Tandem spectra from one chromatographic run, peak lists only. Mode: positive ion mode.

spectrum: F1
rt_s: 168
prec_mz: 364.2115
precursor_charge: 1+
mz: [364.211, 346.132, 318.136, 346.168, 346.091, 346.202, 328.120, 347.122, 347.160, 300.122, 318.098, 304.121, 320.114, 319.127, 272.129, 332.186, 332.120, 286.108]
y: [999, 35, 17, 14, 14, 13, 9, 9, 9, 8, 8, 7, 6, 6, 5, 5, 5, 5]

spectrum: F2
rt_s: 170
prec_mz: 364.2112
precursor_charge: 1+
mz: [364.211, 346.138, 332.184, 318.136, 318.098, 346.093, 300.125, 347.161, 347.124, 304.117, 336.144, 328.120, 319.129, 305.113, 332.132, 300.089]
y: [999, 28, 22, 10, 10, 9, 9, 8, 8, 7, 7, 6, 6, 6, 6, 5]

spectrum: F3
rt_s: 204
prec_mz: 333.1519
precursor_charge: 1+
mz: [333.151, 316.190]
y: [999, 10]

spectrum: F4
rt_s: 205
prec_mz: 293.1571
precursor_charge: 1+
mz: [293.157, 171.120, 172.124, 275.146, 105.033]
y: [999, 920, 66, 52, 41]

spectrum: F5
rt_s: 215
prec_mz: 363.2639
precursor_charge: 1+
mz: [363.263, 346.126]
y: [999, 5]

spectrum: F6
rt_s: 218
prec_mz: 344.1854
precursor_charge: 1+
mz: [344.184, 148.111, 284.993, 158.072, 204.077, 159.080, 200.972, 238.988, 160.088, 285.997, 216.967, 149.115, 266.983]
y: [999, 214, 107, 73, 49, 32, 20, 17, 17, 12, 11, 9, 7]

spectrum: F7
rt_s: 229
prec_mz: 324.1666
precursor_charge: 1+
mz: [324.167, 291.982, 306.133, 306.097, 306.206, 278.138, 306.170, 292.116, 264.122, 306.243, 263.987, 288.124, 264.084, 260.127, 288.085, 246.110, 278.100, 165.078, 232.094, 292.192, 292.081, 218.118, 124.075, 246.076, 260.093, 244.097, 250.108, 262.144]
y: [999, 184, 146, 83, 60, 53, 51, 44, 39, 27, 27, 26, 26, 25, 23, 22, 21, 20, 18, 16, 16, 15, 15, 15, 14, 14, 14, 13]

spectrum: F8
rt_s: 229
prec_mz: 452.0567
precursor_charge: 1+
mz: [280.153, 325.150, 434.185, 266.138, 252.122, 434.144, 208.133, 238.107, 324.144, 416.172, 225.099, 434.254, 392.136, 406.151, 222.149, 388.141]
y: [999, 115, 96, 91, 70, 68, 66, 54, 51, 48, 46, 42, 40, 35, 32, 32]

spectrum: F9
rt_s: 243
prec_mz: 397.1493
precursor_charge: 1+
mz: [379.135, 158.059, 159.063, 361.124, 347.109, 333.133, 379.185, 365.129, 351.152, 364.111, 337.136, 177.090, 221.077, 323.128, 319.122, 215.105, 369.166, 352.131, 287.127, 337.173, 187.057, 184.096, 220.072, 273.111, 301.106, 365.173, 163.073, 269.114]
y: [999, 568, 351, 345, 264, 131, 123, 115, 110, 95, 92, 68, 61, 61, 54, 52, 51, 50, 50, 49, 47, 47, 45, 45, 44, 44, 44, 43]

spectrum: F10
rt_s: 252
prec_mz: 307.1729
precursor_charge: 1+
mz: [185.136, 307.173, 186.139]
y: [999, 679, 77]

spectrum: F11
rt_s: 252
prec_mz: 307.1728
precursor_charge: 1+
mz: [185.136, 307.173, 186.139]
y: [999, 736, 82]

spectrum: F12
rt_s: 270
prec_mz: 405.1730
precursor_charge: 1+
mz: [405.172]
y: [999]

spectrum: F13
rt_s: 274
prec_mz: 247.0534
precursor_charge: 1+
mz: [247.053, 229.119, 187.111, 201.127, 187.074, 201.090, 173.096, 227.048, 219.102, 219.060, 229.086, 241.064, 159.080, 219.116, 205.121, 219.138, 205.085]
y: [999, 12, 12, 11, 9, 9, 8, 7, 7, 7, 6, 6, 6, 6, 5, 5, 5]

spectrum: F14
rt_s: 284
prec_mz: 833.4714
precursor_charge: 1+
mz: [833.468, 833.601, 833.665]
y: [999, 41, 33]

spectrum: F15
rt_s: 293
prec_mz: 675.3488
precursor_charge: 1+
mz: [675.346, 176.106, 601.346, 602.349, 177.110, 206.117, 234.112, 603.348, 216.101]
y: [999, 263, 232, 101, 32, 28, 25, 11, 8]

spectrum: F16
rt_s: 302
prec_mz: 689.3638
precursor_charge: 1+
mz: [689.361, 190.122, 248.127, 615.361, 220.132, 616.365, 191.126, 249.131, 307.164, 221.136]
y: [999, 270, 215, 190, 101, 81, 36, 31, 29, 14]

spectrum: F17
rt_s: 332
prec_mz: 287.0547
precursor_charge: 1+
mz: [287.054, 147.091, 269.153, 227.105, 241.121, 241.157, 227.142, 199.111, 213.090, 269.114, 259.128, 213.127]
y: [999, 37, 13, 11, 10, 8, 8, 6, 5, 5, 5, 5]

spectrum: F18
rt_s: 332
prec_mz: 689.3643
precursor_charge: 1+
mz: [689.363, 176.106, 601.345, 234.113, 206.118, 464.805, 522.094, 153.169, 606.057, 160.113, 323.753, 82.916, 298.294, 279.101, 127.125, 70.985, 281.719, 485.120, 478.040, 113.148, 442.113, 87.913, 73.056]
y: [999, 366, 327, 62, 44, 36, 26, 26, 26, 25, 25, 24, 24, 24, 23, 23, 23, 23, 23, 22, 22, 20, 19]

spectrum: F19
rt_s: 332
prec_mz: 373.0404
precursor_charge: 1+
mz: [356.013, 355.152, 327.159, 229.107, 355.190, 309.147, 313.143, 327.195, 175.098, 281.153, 299.163, 309.184, 327.123, 295.132, 285.146, 267.137, 329.172, 299.128, 201.114, 313.111, 283.169, 311.163, 281.117, 271.169, 355.119, 271.132, 225.127, 285.112]
y: [999, 319, 277, 276, 170, 166, 152, 128, 127, 124, 115, 108, 107, 104, 102, 97, 96, 87, 83, 81, 80, 80, 79, 79, 78, 74, 65, 63]

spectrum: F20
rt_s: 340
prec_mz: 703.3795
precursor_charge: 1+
mz: [703.378, 190.122, 248.127, 615.361, 220.133, 533.280, 616.366, 191.128, 307.165, 249.132, 230.116]
y: [999, 405, 296, 273, 144, 39, 38, 36, 26, 21, 16]

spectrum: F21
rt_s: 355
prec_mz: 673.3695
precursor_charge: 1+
mz: [673.367, 176.106, 585.350, 206.117, 234.111, 586.352, 177.113, 156.102, 216.101]
y: [999, 407, 341, 68, 60, 46, 25, 20, 12]

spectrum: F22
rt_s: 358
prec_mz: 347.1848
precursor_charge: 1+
mz: [301.178, 329.173, 255.173, 283.168, 329.138, 301.143, 287.124, 257.189, 287.162, 183.116, 311.163, 241.121, 269.153, 239.178, 255.137, 213.127, 159.116, 231.100, 315.128, 187.111, 259.131, 245.115, 227.105, 241.157, 283.131, 273.146, 269.116, 185.095]
y: [999, 933, 912, 661, 401, 379, 307, 295, 290, 264, 260, 244, 238, 215, 206, 204, 204, 193, 190, 183, 177, 176, 174, 171, 157, 155, 153, 147]

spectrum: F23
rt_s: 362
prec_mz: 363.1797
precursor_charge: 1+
mz: [345.168, 317.173, 299.162, 327.157, 271.168, 257.153, 345.130, 285.148, 303.157, 303.120, 331.118, 257.116, 317.139, 271.132, 299.127, 281.153, 285.107, 243.136, 215.106, 229.121, 243.101, 217.122, 319.152, 327.193, 331.154, 239.142, 205.121, 273.147]
y: [999, 676, 573, 404, 403, 377, 377, 346, 341, 315, 279, 276, 249, 246, 243, 237, 232, 225, 214, 207, 201, 198, 192, 191, 189, 173, 172, 169]

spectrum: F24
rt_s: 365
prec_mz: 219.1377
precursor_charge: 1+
mz: [219.139, 177.090, 163.075, 164.083, 191.106, 201.090, 159.116, 159.080, 173.132, 173.095, 201.127, 145.100, 177.127, 191.072]
y: [999, 592, 109, 104, 75, 56, 44, 34, 30, 28, 28, 25, 19, 18]

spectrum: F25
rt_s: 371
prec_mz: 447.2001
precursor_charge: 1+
mz: [447.206, 429.186, 127.038, 429.140, 401.195, 403.170, 369.166, 383.183, 341.172, 385.198, 403.208, 305.113, 351.158, 323.164, 355.189, 373.164, 387.181, 429.227, 365.173, 309.148, 147.079, 163.076, 145.049, 415.138, 213.091, 151.074, 227.105, 341.137]
y: [999, 100, 69, 60, 56, 51, 49, 48, 48, 47, 46, 44, 42, 41, 39, 39, 39, 38, 37, 36, 36, 35, 35, 35, 35, 35, 35, 35]

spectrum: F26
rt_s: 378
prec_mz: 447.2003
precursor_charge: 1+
mz: [447.205, 429.185, 383.185, 403.169, 327.157, 429.144, 341.172, 385.197, 323.161, 415.172, 337.141, 355.152, 429.307, 123.079, 369.168, 355.188, 387.177, 365.209, 387.143, 135.079, 309.145, 149.095, 401.193, 163.110, 133.100, 341.136, 319.150, 109.064]
y: [999, 106, 62, 62, 54, 52, 50, 47, 47, 44, 41, 41, 41, 41, 41, 40, 38, 38, 35, 34, 34, 33, 33, 33, 33, 33, 32, 32]

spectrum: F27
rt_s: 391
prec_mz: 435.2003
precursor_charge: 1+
mz: [435.204, 417.189, 403.174, 371.184, 391.165, 389.194, 403.132, 297.146, 375.177, 109.064, 329.135, 325.177, 329.172, 357.166, 229.120, 399.175, 391.206, 315.157, 245.115, 339.155, 385.159, 373.195, 243.136, 361.162, 95.085, 343.186, 311.161, 203.105]
y: [999, 135, 84, 79, 76, 64, 64, 56, 56, 55, 54, 51, 50, 50, 49, 48, 48, 47, 47, 46, 44, 44, 42, 41, 40, 40, 39, 39]

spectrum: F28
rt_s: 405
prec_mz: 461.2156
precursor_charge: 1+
mz: [461.216, 443.203, 429.188, 417.185, 389.251]
y: [999, 76, 54, 53, 48]

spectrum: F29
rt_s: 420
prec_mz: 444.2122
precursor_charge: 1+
mz: [426.191, 382.207, 135.080, 250.299, 101.953, 275.127, 102.916, 299.133, 314.675, 188.072]
y: [999, 565, 528, 524, 521, 501, 495, 491, 471, 468]

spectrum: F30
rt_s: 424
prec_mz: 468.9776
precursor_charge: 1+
mz: [468.976, 174.067, 169.013, 175.075, 186.015, 326.950, 300.971, 342.072, 324.061, 176.078]
y: [999, 119, 50, 46, 18, 13, 12, 12, 6, 5]

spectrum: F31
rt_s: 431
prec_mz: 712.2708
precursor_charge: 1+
mz: [712.265, 694.253, 566.345, 548.334, 584.350, 676.242, 233.112, 561.856, 672.402, 701.767, 200.131, 247.803, 515.799, 262.082, 111.080, 182.841, 82.113, 428.340, 520.525, 70.088, 65.015]
y: [999, 274, 191, 146, 140, 136, 71, 55, 50, 49, 48, 48, 47, 45, 44, 44, 43, 43, 41, 38, 36]

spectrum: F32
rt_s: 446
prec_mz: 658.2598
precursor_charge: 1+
mz: [140.106, 530.343, 184.074, 414.136, 519.527, 269.960, 325.216, 107.117, 176.865, 412.450, 499.498, 222.744, 57.048, 52.954]
y: [999, 163, 155, 70, 67, 46, 44, 44, 42, 42, 42, 40, 37, 36]

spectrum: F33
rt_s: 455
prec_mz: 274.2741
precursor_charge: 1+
mz: [274.273, 60.081]
y: [999, 6]

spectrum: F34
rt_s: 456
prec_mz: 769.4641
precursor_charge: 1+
mz: [769.461, 709.440, 710.442, 691.427, 751.436, 673.408, 692.421, 200.236, 506.045, 709.546]
y: [999, 462, 107, 104, 35, 34, 25, 18, 18, 16]

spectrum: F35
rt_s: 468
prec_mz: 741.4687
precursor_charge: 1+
mz: [741.465, 681.443, 682.447, 663.433, 723.444, 664.426, 214.242, 528.329, 359.750, 724.445, 571.904, 685.159, 323.671, 356.155, 486.892, 209.056, 464.186, 150.089, 531.542, 524.349, 205.756, 353.824, 121.834, 63.904, 309.108, 58.971, 61.065, 159.017]
y: [999, 147, 68, 22, 17, 11, 10, 10, 7, 7, 7, 7, 7, 6, 6, 6, 6, 6, 6, 6, 6, 5, 5, 5, 5, 5, 5, 5]

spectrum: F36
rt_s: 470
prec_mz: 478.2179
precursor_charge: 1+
mz: [112.111, 350.304, 478.213, 238.215, 332.293]
y: [999, 488, 148, 86, 47]

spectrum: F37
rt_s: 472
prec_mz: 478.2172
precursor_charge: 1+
mz: [112.112, 350.304, 238.216, 332.293]
y: [999, 460, 77, 49]

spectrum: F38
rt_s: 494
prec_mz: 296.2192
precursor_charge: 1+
mz: [296.218, 264.191, 264.159]
y: [999, 22, 7]

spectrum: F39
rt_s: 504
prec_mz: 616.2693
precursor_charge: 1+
mz: [488.355, 470.345, 236.148, 452.333, 144.101]
y: [999, 936, 819, 94, 48]

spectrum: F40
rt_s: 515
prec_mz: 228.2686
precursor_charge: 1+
mz: [228.268, 152.151]
y: [999, 5]

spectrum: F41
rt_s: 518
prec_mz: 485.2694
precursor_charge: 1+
mz: [285.241, 139.015, 286.245, 213.051, 405.238, 201.034]
y: [999, 238, 196, 96, 47, 36]

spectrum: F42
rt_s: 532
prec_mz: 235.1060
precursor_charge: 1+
mz: [235.106, 151.039, 111.053, 152.042]
y: [999, 549, 215, 22]

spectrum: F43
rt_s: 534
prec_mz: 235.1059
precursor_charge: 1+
mz: [235.105, 151.039, 111.053]
y: [999, 466, 173]

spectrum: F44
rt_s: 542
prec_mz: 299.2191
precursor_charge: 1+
mz: [299.349, 299.219, 299.081, 299.166, 299.139, 298.077]
y: [999, 381, 52, 38, 20, 12]

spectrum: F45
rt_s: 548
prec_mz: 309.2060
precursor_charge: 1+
mz: [253.142, 309.208, 291.195, 235.132, 179.106, 193.122, 221.116, 161.095, 235.166, 57.069, 203.106, 175.111, 277.179, 249.182, 207.137, 217.120, 133.101, 119.085, 231.173, 281.154, 249.147, 259.169, 95.085, 109.101, 81.069, 273.184, 277.214, 189.126]
y: [999, 520, 494, 304, 158, 141, 139, 122, 117, 112, 81, 77, 73, 67, 67, 55, 52, 40, 39, 37, 37, 36, 36, 35, 34, 34, 34, 33]

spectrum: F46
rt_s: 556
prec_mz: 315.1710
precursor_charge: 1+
mz: [315.170, 170.085, 154.108, 171.089, 153.102, 114.961, 186.165, 155.112]
y: [999, 930, 506, 62, 46, 44, 42, 34]

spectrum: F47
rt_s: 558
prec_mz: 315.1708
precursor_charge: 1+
mz: [315.170, 170.085, 154.108, 171.089, 186.164, 153.102, 114.961, 155.112]
y: [999, 689, 358, 39, 35, 34, 31, 21]

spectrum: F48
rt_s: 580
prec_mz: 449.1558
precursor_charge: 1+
mz: [426.138, 421.133, 444.149, 403.122, 449.152, 408.126, 383.096]
y: [999, 837, 770, 203, 185, 128, 70]

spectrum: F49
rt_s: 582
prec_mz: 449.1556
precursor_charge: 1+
mz: [421.133, 426.138, 444.149, 403.122, 449.156, 408.127, 383.097, 406.112, 365.085]
y: [999, 678, 528, 229, 116, 110, 103, 32, 31]

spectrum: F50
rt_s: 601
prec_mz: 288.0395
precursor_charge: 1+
mz: [288.039, 270.194, 106.086, 263.999, 245.133, 216.904, 166.791, 175.921, 93.113, 71.001, 73.894, 77.069, 125.879, 141.853, 94.121]
y: [999, 18, 13, 11, 8, 7, 7, 7, 7, 7, 7, 6, 6, 6, 6]

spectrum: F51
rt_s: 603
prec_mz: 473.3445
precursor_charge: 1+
mz: [473.342, 473.286]
y: [999, 113]

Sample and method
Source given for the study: environmental samples
Mass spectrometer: LTQ Orbitrap Elite
Material: seawater or river water
Setting: pier ocean water
Method: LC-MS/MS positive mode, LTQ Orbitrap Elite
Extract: PPL solid-phase extraction
Latitude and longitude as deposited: 32.87 N, 117.26 W
Data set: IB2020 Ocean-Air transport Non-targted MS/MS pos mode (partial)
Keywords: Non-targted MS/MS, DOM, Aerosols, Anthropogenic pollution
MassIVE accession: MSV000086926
